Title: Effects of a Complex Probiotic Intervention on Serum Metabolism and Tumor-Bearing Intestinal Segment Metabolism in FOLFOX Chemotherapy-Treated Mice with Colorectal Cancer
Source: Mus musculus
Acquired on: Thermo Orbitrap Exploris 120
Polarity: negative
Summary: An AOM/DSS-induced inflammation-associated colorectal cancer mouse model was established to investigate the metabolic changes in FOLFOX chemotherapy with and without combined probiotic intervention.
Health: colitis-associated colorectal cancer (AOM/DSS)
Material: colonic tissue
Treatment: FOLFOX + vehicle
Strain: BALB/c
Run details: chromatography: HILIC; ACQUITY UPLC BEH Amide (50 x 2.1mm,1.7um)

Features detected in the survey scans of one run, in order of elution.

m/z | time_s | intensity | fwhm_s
181.937 | 241 | 4.1e5 | 5
178.963 | 241 | 3.5e5 | 4
310.854 | 241 | 3.5e5 | 4
260.872 | 241 | 3.5e5 | 4
419.053 | 241 | 3.4e5 | 3
269.942 | 241 | 3.4e5 | 4
218.904 | 241 | 3.3e5 | 2
118.942 | 241 | 3.3e5 | 4
309.855 | 241 | 3.2e5 | 4
177.003 | 241 | 3.1e5 | 4
276.846 | 241 | 3.1e5 | 4
306.856 | 241 | 3.0e5 | 4
348.915 | 241 | 2.7e5 | 4
218.944 | 241 | 2.6e5 | 3
404.043 | 241 | 2.5e5 | 4
251.979 | 241 | 2.3e5 | 4
254.864 | 241 | 2.2e5 | 3
312.985 | 241 | 2.0e5 | 5
294.992 | 241 | 2.0e5 | 4
208.937 | 241 | 1.9e5 | 4
116.982 | 241 | 1.7e5 | 4
271.938 | 241 | 1.5e5 | 4
178.950 | 241 | 1.3e5 | 4
585.104 | 241 | 1.3e5 | 3
78.959 | 241 | 9.1e5 | 2
330.969 | 241 | 4.6e5 | 3
288.887 | 241 | 2.8e5 | 4
208.952 | 241 | 2.7e5 | 3
372.070 | 241 | 2.4e5 | 2
350.882 | 241 | 1.8e5 | 4
312.006 | 241 | 1.5e5 | 4
236.987 | 242 | 8.1e5 | 13
337.033 | 242 | 6.8e5 | 3
606.073 | 242 | 5.6e5 | 3
210.910 | 242 | 5.6e5 | 4
189.051 | 242 | 5.6e5 | 4
196.894 | 242 | 5.3e5 | 4
274.104 | 242 | 4.9e5 | 4
158.993 | 242 | 4.4e5 | 15
352.044 | 242 | 3.7e5 | 3
424.048 | 242 | 3.5e5 | 4
242.936 | 242 | 3.5e5 | 3
230.934 | 242 | 2.3e5 | 4
305.044 | 242 | 2.2e5 | 16
200.980 | 242 | 2.1e5 | 4
235.991 | 242 | 2.1e5 | 10
266.939 | 243 | 3.4e5 | 4
188.962 | 243 | 3.0e5 | 6
325.077 | 243 | 1.6e5 | 12
153.991 | 244 | 5.3e5 | 3
192.988 | 244 | 3.8e5 | 7
296.972 | 244 | 1.6e5 | 6
85.029 | 244 | 1.1e6 | 3
111.008 | 244 | 9.6e5 | 3
415.061 | 244 | 1.6e5 | 3
312.946 | 244 | 1.6e5 | 7
244.959 | 244 | 1.4e5 | 5
346.055 | 245 | 1.4e6 | 5
274.056 | 245 | 6.6e5 | 3
266.052 | 245 | 4.6e5 | 3
290.098 | 245 | 3.2e5 | 3
428.058 | 245 | 1.9e5 | 6
271.063 | 245 | 1.9e5 | 3
168.990 | 246 | 1.4e6 | 6
325.034 | 246 | 1.3e6 | 3
287.016 | 246 | 6.4e5 | 5
298.032 | 246 | 3.4e5 | 3
258.985 | 246 | 3.0e5 | 7
268.915 | 246 | 1.7e5 | 6
274.989 | 246 | 1.6e5 | 23
246.967 | 246 | 1.4e5 | 6
338.988 | 246 | 1.3e5 | 3
322.044 | 246 | 6.3e5 | 6
487.096 | 246 | 5.4e5 | 3
171.006 | 246 | 5.1e5 | 6
429.090 | 246 | 3.4e5 | 3
334.125 | 246 | 2.1e5 | 6
250.993 | 246 | 1.8e5 | 6
136.964 | 247 | 1.9e5 | 4
154.975 | 247 | 1.5e5 | 3
566.122 | 248 | 9.1e5 | 3
303.083 | 248 | 6.3e5 | 3
216.135 | 248 | 3.9e5 | 5
588.104 | 248 | 2.1e5 | 3
399.008 | 248 | 1.5e5 | 5
604.208 | 248 | 8.6e5 | 3
311.014 | 248 | 4.8e5 | 8
607.182 | 248 | 4.4e5 | 6
443.139 | 248 | 2.7e5 | 3
634.182 | 248 | 2.6e5 | 6
211.001 | 248 | 2.5e5 | 6
544.187 | 248 | 2.3e5 | 3
225.062 | 248 | 2.0e5 | 3
313.989 | 248 | 1.6e5 | 9
459.030 | 248 | 1.6e5 | 5
525.142 | 248 | 1.5e5 | 3
138.980 | 249 | 1.2e6 | 7
246.061 | 249 | 8.8e5 | 3
429.054 | 249 | 4.6e5 | 3
228.051 | 249 | 4.4e5 | 2
